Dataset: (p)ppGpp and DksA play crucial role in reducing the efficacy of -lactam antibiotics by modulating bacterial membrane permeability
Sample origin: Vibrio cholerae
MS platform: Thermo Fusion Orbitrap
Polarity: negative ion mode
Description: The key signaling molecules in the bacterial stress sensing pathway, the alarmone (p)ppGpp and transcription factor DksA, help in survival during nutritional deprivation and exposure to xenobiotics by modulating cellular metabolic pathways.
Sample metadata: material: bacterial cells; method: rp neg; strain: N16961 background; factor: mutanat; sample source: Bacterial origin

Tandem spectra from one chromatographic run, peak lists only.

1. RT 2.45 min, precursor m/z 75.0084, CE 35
53.499 7
54.345 8
61.242 7
69.065 7
72.996 7
75.008 100

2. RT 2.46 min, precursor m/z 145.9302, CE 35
58.344 65
61.988 100
65.692 57
80.242 50
86.676 54
91.316 56
115.826 51
140.555 58
144.112 53

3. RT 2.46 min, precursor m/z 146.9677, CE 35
61.988 100

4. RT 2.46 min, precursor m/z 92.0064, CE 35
56.740 78
56.909 100
62.418 80

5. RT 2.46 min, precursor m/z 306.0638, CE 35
61.988 100

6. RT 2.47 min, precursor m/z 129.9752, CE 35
51.913 2
56.969 2
61.988 100
62.079 2
80.993 2

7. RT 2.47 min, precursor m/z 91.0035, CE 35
58.044 82
59.888 75
72.993 100
78.080 72

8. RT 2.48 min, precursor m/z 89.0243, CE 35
53.696 12
53.839 13
56.081 14
57.753 13
58.277 13
59.643 13
63.179 19
63.313 13
66.598 13
72.535 14
89.024 100

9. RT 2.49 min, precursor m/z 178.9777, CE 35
54.070 10
90.998 90
134.988 100
162.899 11

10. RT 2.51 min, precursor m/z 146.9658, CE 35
61.988 100

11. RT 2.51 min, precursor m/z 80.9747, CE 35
63.713 100
68.686 92

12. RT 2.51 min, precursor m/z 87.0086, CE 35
54.054 83
54.404 79
60.491 100
64.366 85
66.681 85
82.538 79
